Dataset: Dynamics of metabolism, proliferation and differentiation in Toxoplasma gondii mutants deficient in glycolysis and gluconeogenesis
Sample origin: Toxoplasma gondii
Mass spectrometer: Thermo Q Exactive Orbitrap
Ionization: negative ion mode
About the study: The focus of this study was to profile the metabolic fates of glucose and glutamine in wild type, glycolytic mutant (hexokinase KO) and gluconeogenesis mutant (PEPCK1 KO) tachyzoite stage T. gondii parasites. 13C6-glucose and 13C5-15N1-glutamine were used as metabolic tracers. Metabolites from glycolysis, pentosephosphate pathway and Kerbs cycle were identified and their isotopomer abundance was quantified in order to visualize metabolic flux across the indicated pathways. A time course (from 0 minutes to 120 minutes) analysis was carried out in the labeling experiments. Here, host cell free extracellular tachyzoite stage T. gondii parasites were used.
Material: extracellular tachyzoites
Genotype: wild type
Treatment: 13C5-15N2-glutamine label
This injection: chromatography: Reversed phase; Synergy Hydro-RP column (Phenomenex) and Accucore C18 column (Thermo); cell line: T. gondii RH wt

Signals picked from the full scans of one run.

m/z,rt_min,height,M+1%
360.941,1.38,5.3e4,-
551.854,1.38,5.3e4,-
746.858,1.38,4.9e4,-
247.961,1.38,3.3e4,-
394.885,1.38,2.4e5,36
176.825,1.38,2.2e5,-
522.847,1.38,2.0e5,31
149.950,1.38,1.4e5,-
296.883,1.38,1.4e5,-
538.824,1.38,1.3e5,-
116.927,1.38,1.2e5,-
503.920,1.38,1.1e5,-
474.923,1.38,9.7e4,-
322.942,1.38,8.5e4,-
282.902,1.38,8.1e4,-
565.834,1.38,7.7e4,-
631.880,1.38,7.3e4,-
530.914,1.38,6.7e4,-
199.899,1.38,6.7e4,-
908.772,1.38,6.3e4,-
692.827,1.38,5.5e4,-
504.917,1.38,5.3e4,-
264.934,1.38,4.0e4,-
165.930,1.38,3.3e4,-
488.903,1.39,2.3e5,-
808.770,1.39,2.3e5,26
227.894,1.39,1.9e5,-
546.891,1.39,1.7e5,-
306.910,1.39,1.7e5,-
762.835,1.39,1.5e5,-
120.954,1.39,1.5e5,-
128.877,1.39,1.4e5,-
376.910,1.39,1.3e5,-
266.925,1.39,1.2e5,-
906.772,1.39,1.0e5,-
330.878,1.39,9.9e4,-
218.982,1.39,9.6e4,-
150.953,1.39,9.5e4,-
734.841,1.39,9.0e4,-
436.866,1.39,9.0e4,-
